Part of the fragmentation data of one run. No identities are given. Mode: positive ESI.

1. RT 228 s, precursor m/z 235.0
#m/z, norm. int.
235.0, 999
216.9, 129
215.0, 57
201.0, 111
198.9, 72
191.9, 57
185.0, 52
175.0, 100
169.0, 66
85.0, 72

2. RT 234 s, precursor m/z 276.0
#m/z, norm. int.
259.0, 25
255.0, 35
254.0, 50
253.0, 364
250.9, 33
237.0, 109
236.0, 100
235.0, 999
232.9, 24
216.9, 175
212.9, 20
198.9, 102
194.9, 45
176.9, 66
158.9, 89
140.9, 23
85.0, 24

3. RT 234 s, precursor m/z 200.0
#m/z, norm. int.
200.0, 78
195.0, 359
193.0, 54
177.0, 799
176.0, 74
175.0, 999
174.0, 62
171.0, 50
159.0, 263
157.0, 279
151.0, 47
141.0, 111
139.0, 163
135.0, 44
125.0, 97
121.0, 84
117.0, 69
107.0, 55

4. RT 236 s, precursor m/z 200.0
#m/z, norm. int.
195.0, 507
193.0, 88
177.0, 925
176.0, 55
175.0, 999
174.0, 71
169.0, 74
159.0, 356
157.0, 356
141.0, 174
139.0, 155
125.0, 245
121.0, 60
107.0, 76
97.0, 92

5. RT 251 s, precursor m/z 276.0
#m/z, norm. int.
269.9, 21
255.0, 22
254.0, 29
253.0, 248
250.9, 56
237.0, 75
236.0, 103
235.0, 999
234.0, 34
232.9, 39
218.9, 25
216.9, 151
214.9, 22
204.9, 22
198.9, 61
195.0, 47
186.9, 21
158.9, 46

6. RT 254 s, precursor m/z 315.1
#m/z, norm. int.
294.9, 40
269.9, 49
250.9, 88
232.9, 60
222.9, 43
214.9, 39
213.0, 53
195.0, 55
195.0, 37
195.0, 56
177.0, 75
159.0, 49
158.9, 60
150.1, 130
149.1, 999
117.0, 40
105.0, 316
99.0, 41

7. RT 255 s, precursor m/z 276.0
#m/z, norm. int.
259.0, 30
255.0, 24
254.0, 42
253.0, 306
250.9, 35
236.9, 78
236.0, 63
235.0, 999
234.0, 49
230.9, 25
216.9, 144
212.9, 27
198.9, 72
194.9, 48
176.9, 70
158.9, 104
99.0, 26
85.0, 51

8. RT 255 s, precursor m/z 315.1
#m/z, norm. int.
269.9, 46
250.9, 170
232.9, 77
214.9, 63
213.0, 60
195.0, 61
195.0, 49
177.0, 69
176.9, 42
171.0, 64
159.0, 80
158.9, 71
153.0, 66
150.1, 70
149.1, 999
135.0, 51
117.0, 62
105.0, 479

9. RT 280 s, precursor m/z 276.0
#m/z, norm. int.
253.0, 328
250.9, 70
248.9, 31
237.0, 78
236.9, 31
236.0, 121
235.0, 999
234.0, 51
232.9, 29
216.9, 146
199.9, 30
198.9, 47
194.9, 30
158.9, 73
85.0, 78

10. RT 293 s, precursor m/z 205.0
#m/z, norm. int.
185.0, 103
181.0, 55
175.0, 201
163.0, 174
157.0, 56
153.0, 72
145.0, 148
139.0, 55
135.0, 245
121.0, 78
117.0, 246
103.0, 199
99.0, 467
85.0, 999
57.0, 90

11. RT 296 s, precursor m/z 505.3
#m/z, norm. int.
505.3, 999
446.9, 74
429.8, 59
428.8, 128
368.9, 81
357.9, 37

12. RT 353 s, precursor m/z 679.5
#m/z, norm. int.
679.5, 999
679.3, 23

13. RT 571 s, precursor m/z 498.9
#m/z, norm. int.
390.9, 51
340.9, 53
322.9, 209
300.9, 100
227.0, 897
226.9, 73
184.9, 55
159.0, 999
91.0, 615

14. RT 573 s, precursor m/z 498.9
#m/z, norm. int.
390.9, 58
340.9, 49
322.9, 117
300.9, 90
252.9, 56
227.0, 490
184.9, 96
159.0, 999
91.0, 673

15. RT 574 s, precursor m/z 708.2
#m/z, norm. int.
708.2, 999
550.8, 83
548.8, 95
460.8, 78
458.8, 119
430.8, 137
365.1, 97

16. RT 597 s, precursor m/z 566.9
#m/z, norm. int.
390.9, 31
362.9, 28
322.9, 59
282.3, 46
240.9, 21
228.0, 64
227.0, 999
159.0, 567
91.0, 214

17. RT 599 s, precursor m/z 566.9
#m/z, norm. int.
390.9, 23
362.9, 44
322.9, 42
310.3, 30
282.3, 25
228.0, 24
227.0, 999
159.0, 543
91.0, 223

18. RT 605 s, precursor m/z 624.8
#m/z, norm. int.
623.0, 155
622.0, 999
558.0, 39
540.0, 85
478.0, 39
227.0, 111
218.9, 21
216.9, 62
159.0, 32

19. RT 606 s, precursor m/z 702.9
#m/z, norm. int.
644.0, 56
430.9, 78
362.9, 164
362.9, 28
294.9, 51
252.9, 31
228.0, 42
227.0, 999
216.9, 44
159.0, 204
91.0, 51

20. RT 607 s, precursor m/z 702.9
#m/z, norm. int.
644.0, 154
430.9, 28
362.9, 133
294.9, 57
228.0, 94
227.0, 999
216.9, 56
159.0, 274
91.0, 97

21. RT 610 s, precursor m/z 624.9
#m/z, norm. int.
623.0, 170
622.0, 999
558.0, 30
540.0, 98
478.0, 29
476.0, 24
394.0, 22
227.0, 124
218.9, 26
216.9, 54
159.0, 42

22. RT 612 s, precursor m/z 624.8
#m/z, norm. int.
623.0, 174
622.0, 999
558.0, 36
540.0, 93
478.0, 35
476.0, 23
456.0, 20
227.0, 141
218.9, 26
216.9, 76
159.0, 48
91.0, 26

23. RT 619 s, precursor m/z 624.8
#m/z, norm. int.
623.0, 145
622.0, 999
621.4, 25
540.0, 111
478.0, 41
476.0, 35
414.0, 24
352.9, 26
227.0, 162
218.9, 30
216.9, 90
159.0, 84

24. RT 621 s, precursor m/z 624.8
#m/z, norm. int.
623.0, 163
622.0, 999
558.0, 35
540.0, 101
478.0, 48
456.0, 25
394.0, 33
352.9, 25
227.0, 194
218.9, 27
216.9, 99
159.0, 86
91.0, 34

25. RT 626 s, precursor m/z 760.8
#m/z, norm. int.
430.9, 87
422.9, 58
420.9, 174
362.9, 186
354.9, 109
352.9, 245
284.9, 82
266.0, 112
227.0, 999
218.9, 167
216.9, 436
159.0, 202
91.0, 78

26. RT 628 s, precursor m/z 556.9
#m/z, norm. int.
554.4, 60
398.9, 71
240.9, 95
228.0, 51
227.0, 999
218.9, 301
216.9, 473
159.0, 777
91.0, 373
80.9, 51

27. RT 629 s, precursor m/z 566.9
#m/z, norm. int.
362.9, 29
228.0, 50
227.0, 999
159.0, 595
91.0, 219

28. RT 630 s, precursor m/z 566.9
#m/z, norm. int.
362.9, 51
294.9, 40
227.0, 999
160.0, 21
159.0, 668
158.9, 29
91.0, 241

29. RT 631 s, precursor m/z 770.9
#m/z, norm. int.
768.3, 35
768.0, 25
431.9, 26
430.9, 143
363.9, 26
362.9, 183
294.9, 102
266.0, 43
228.0, 40
227.0, 999
216.9, 37
159.0, 101
91.0, 72

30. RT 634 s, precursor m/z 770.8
#m/z, norm. int.
768.0, 36
430.9, 203
363.9, 26
362.9, 185
294.9, 57
266.0, 34
257.0, 32
228.0, 33
227.0, 999
216.9, 47
159.0, 143
91.0, 91

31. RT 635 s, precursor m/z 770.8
#m/z, norm. int.
768.3, 22
768.0, 30
430.9, 120
362.9, 225
294.9, 78
266.0, 27
227.0, 999
216.9, 31
159.0, 164
91.0, 88

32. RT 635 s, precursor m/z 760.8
#m/z, norm. int.
422.9, 71
420.9, 53
362.9, 122
354.9, 76
352.9, 188
294.9, 51
284.9, 40
266.0, 94
228.0, 42
227.0, 999
218.9, 163
216.9, 373
159.0, 206
91.0, 81

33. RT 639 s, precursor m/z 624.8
#m/z, norm. int.
623.0, 196
622.0, 999
621.4, 20
558.0, 26
540.0, 106
478.0, 42
476.0, 21
227.0, 239
218.9, 55
216.9, 129
159.0, 116
91.0, 32

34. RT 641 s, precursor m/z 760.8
#m/z, norm. int.
757.5, 44
430.9, 70
422.9, 64
420.9, 201
362.9, 131
354.9, 133
352.9, 204
294.9, 56
284.9, 43
266.0, 92
227.0, 999
218.9, 113
216.9, 589
159.0, 266
130.0, 47
91.0, 117

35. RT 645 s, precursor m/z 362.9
#m/z, norm. int.
227.0, 420
160.0, 33
159.0, 988
91.0, 999

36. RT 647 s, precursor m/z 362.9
#m/z, norm. int.
360.2, 42
227.0, 366
159.0, 824
91.0, 999

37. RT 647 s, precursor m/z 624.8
#m/z, norm. int.
623.0, 148
622.0, 999
558.0, 45
541.0, 25
540.0, 91
478.0, 53
476.0, 24
394.0, 27
227.0, 256
218.9, 70
216.9, 170
159.0, 145
130.0, 24
91.0, 24
80.9, 23

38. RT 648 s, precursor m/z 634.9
#m/z, norm. int.
362.9, 102
294.9, 41
228.0, 29
227.0, 999
160.0, 20
159.0, 375
130.0, 27
91.0, 173

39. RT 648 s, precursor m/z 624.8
#m/z, norm. int.
623.0, 156
622.0, 999
558.0, 51
540.0, 110
478.0, 61
476.0, 29
456.0, 23
352.9, 23
227.0, 288
218.9, 40
216.9, 111
159.0, 119
91.0, 37

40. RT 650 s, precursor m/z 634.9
#m/z, norm. int.
362.9, 56
294.9, 48
228.0, 45
227.0, 999
159.0, 379
130.0, 34
91.0, 129

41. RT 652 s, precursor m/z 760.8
#m/z, norm. int.
430.9, 33
420.9, 121
362.9, 130
354.9, 69
352.9, 200
294.9, 97
284.9, 37
266.0, 66
228.0, 51
227.0, 999
218.9, 122
216.9, 340
159.0, 209
130.0, 86
91.0, 61
80.9, 44

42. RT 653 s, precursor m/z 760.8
#m/z, norm. int.
430.9, 90
422.9, 49
420.9, 199
362.9, 115
354.9, 82
352.9, 245
294.9, 46
284.9, 36
266.0, 87
243.9, 50
228.0, 45
227.0, 999
218.9, 165
216.9, 389
159.0, 226
130.0, 36
91.0, 44

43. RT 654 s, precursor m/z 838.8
#m/z, norm. int.
835.6, 22
566.9, 56
498.9, 80
431.9, 35
430.9, 329
363.9, 39
362.9, 420
352.9, 22
294.9, 158
266.0, 80
229.0, 24
228.0, 38
227.0, 999
159.0, 139
91.0, 34

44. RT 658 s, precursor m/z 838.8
#m/z, norm. int.
566.9, 46
498.9, 100
431.9, 26
430.9, 291
363.9, 43
362.9, 378
294.9, 105
266.0, 36
227.0, 999
216.9, 36
159.0, 125
91.0, 42

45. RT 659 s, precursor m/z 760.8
#m/z, norm. int.
422.9, 34
420.9, 142
362.9, 84
354.9, 80
352.9, 220
294.9, 52
284.9, 31
266.0, 101
228.0, 36
227.0, 999
218.9, 97
216.9, 359
159.0, 227
130.0, 36
91.0, 57

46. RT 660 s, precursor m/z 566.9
#m/z, norm. int.
362.9, 44
294.9, 31
228.0, 41
227.0, 999
159.0, 627
91.0, 257

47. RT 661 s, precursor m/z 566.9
#m/z, norm. int.
362.9, 37
294.9, 40
228.0, 38
227.0, 999
160.0, 22
159.0, 538
91.0, 168

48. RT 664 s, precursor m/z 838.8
#m/z, norm. int.
566.9, 33
498.9, 68
430.9, 343
363.9, 40
362.9, 368
294.9, 129
266.0, 47
228.0, 41
227.0, 999
216.9, 28
159.0, 83
91.0, 56

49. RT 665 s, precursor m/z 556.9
#m/z, norm. int.
308.9, 81
266.0, 67
230.9, 48
227.0, 999
218.9, 169
216.9, 615
159.0, 707
130.0, 158
91.0, 369
82.9, 80
80.9, 54

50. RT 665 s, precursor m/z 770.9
#m/z, norm. int.
430.9, 100
363.9, 20
362.9, 210
294.9, 77
266.0, 34
228.0, 37
227.0, 999
159.0, 147
121.0, 23
91.0, 57

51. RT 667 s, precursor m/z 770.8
#m/z, norm. int.
498.9, 37
430.9, 141
362.9, 205
294.9, 64
266.0, 72
229.0, 34
228.0, 35
227.0, 999
216.9, 26
159.0, 191
130.0, 36
91.0, 76

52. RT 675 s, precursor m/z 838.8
#m/z, norm. int.
634.9, 22
566.9, 35
498.9, 87
431.9, 26
430.9, 324
363.9, 23
362.9, 336
294.9, 91
266.0, 31
229.0, 23
228.0, 37
227.0, 999
159.0, 128
91.0, 54

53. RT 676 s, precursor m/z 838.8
#m/z, norm. int.
566.9, 20
498.9, 39
431.9, 44
430.9, 288
363.9, 25
362.9, 364
294.9, 114
266.0, 37
229.0, 23
228.0, 54
227.0, 999
216.9, 26
159.0, 142
130.0, 28
91.0, 42

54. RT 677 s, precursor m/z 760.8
#m/z, norm. int.
430.9, 54
422.9, 63
420.9, 146
362.9, 38
354.9, 70
352.9, 181
294.9, 99
284.9, 31
266.0, 75
228.0, 38
227.0, 999
218.9, 99
216.9, 334
159.0, 229
130.0, 38
91.0, 115

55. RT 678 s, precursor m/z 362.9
#m/z, norm. int.
360.2, 30
227.0, 343
159.0, 619
91.0, 999

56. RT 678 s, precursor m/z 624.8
#m/z, norm. int.
623.0, 139
622.0, 999
558.0, 48
540.0, 107
478.0, 26
476.0, 23
456.0, 23
394.0, 26
352.9, 54
227.0, 301
218.9, 42
216.9, 178
159.0, 174
91.0, 57

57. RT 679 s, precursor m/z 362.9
#m/z, norm. int.
227.0, 313
160.0, 28
159.0, 705
130.0, 33
91.0, 999

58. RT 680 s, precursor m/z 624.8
#m/z, norm. int.
623.0, 148
622.0, 999
558.0, 23
540.0, 113
478.0, 21
456.0, 25
352.9, 37
266.0, 32
227.0, 258
218.9, 69
216.9, 160
159.0, 167
91.0, 60

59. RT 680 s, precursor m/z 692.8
#m/z, norm. int.
420.9, 46
362.9, 85
352.9, 159
294.9, 46
283.0, 35
266.0, 123
227.0, 999
218.9, 159
216.9, 542
216.9, 47
159.0, 326
130.0, 47
91.0, 69

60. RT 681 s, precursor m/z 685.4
#m/z, norm. int.
685.4, 999
266.0, 27
227.0, 178
218.9, 32
216.9, 71
159.0, 98
130.0, 28
91.0, 30
80.9, 27

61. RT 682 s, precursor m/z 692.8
#m/z, norm. int.
420.9, 47
362.9, 49
354.9, 39
352.9, 168
294.9, 88
286.9, 44
283.0, 34
266.0, 51
228.0, 54
227.0, 999
226.9, 33
218.9, 164
216.9, 495
159.0, 344
130.0, 53
91.0, 130

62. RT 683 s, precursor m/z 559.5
#m/z, norm. int.
559.5, 999
559.4, 13
227.0, 154
218.9, 36
216.9, 65
159.0, 90
91.0, 59
80.9, 11

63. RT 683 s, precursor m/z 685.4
#m/z, norm. int.
685.4, 999
685.3, 25
266.0, 48
227.0, 233
218.9, 37
216.9, 109
159.0, 49
121.0, 31
91.0, 34

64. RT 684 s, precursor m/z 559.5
#m/z, norm. int.
559.5, 999
559.4, 26
559.4, 13
559.3, 9
559.1, 8
352.9, 9
298.9, 9
227.0, 104
218.9, 27
216.9, 80
159.0, 106
91.0, 43
80.9, 9

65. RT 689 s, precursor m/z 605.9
#m/z, norm. int.
603.5, 52
266.0, 999
227.0, 727
201.0, 155
198.0, 248
159.0, 434
130.0, 772
91.0, 155

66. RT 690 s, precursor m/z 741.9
#m/z, norm. int.
469.9, 40
430.9, 57
401.9, 112
362.9, 47
334.0, 54
284.0, 45
269.0, 64
267.0, 75
266.0, 693
228.0, 43
227.0, 999
198.0, 155
159.0, 234
130.0, 86
91.0, 95

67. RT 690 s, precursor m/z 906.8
#m/z, norm. int.
634.9, 48
566.9, 87
498.9, 134
431.9, 48
430.9, 412
363.9, 52
362.9, 459
294.9, 148
266.0, 59
229.0, 28
228.0, 53
227.0, 999
226.9, 29
216.9, 21
159.0, 93
91.0, 32

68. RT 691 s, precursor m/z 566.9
#m/z, norm. int.
362.9, 42
294.9, 39
228.0, 30
227.0, 999
159.0, 615
91.0, 160

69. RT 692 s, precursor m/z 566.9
#m/z, norm. int.
362.9, 25
294.9, 20
228.0, 21
227.0, 999
159.0, 564
91.0, 245

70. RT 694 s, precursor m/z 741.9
#m/z, norm. int.
469.9, 75
430.9, 62
402.9, 42
401.9, 166
362.9, 178
334.0, 65
269.0, 50
267.0, 42
266.0, 999
227.0, 908
201.0, 43
198.0, 68
159.0, 298
130.0, 218
91.0, 71

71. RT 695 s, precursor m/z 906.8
#m/z, norm. int.
634.9, 55
566.9, 101
498.9, 178
431.9, 51
430.9, 399
364.9, 21
363.9, 33
362.9, 593
294.9, 112
266.0, 70
228.0, 29
227.0, 999
159.0, 147
91.0, 25

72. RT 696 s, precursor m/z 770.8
#m/z, norm. int.
498.9, 22
430.9, 114
362.9, 212
294.9, 50
266.0, 31
257.0, 23
228.0, 21
227.0, 999
159.0, 195
91.0, 51

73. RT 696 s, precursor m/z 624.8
#m/z, norm. int.
623.0, 139
622.0, 999
558.0, 31
540.0, 81
478.0, 45
394.0, 25
352.9, 20
266.0, 22
227.0, 232
218.9, 52
216.9, 121
159.0, 120
130.0, 22
91.0, 26

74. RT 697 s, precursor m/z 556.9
#m/z, norm. int.
298.9, 96
266.0, 141
227.0, 999
218.9, 200
216.9, 701
198.0, 68
159.0, 725
130.0, 200
91.0, 370
80.9, 133

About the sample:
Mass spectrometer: maXis
Study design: Human fecal metabolomics study related to diabetes, with MZmine processed outputs.
Method: maXis instrument, LC-MS
Run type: blank
Data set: SEED Grants B0016 - - Fecal MZmine Outputs ONLY
Repository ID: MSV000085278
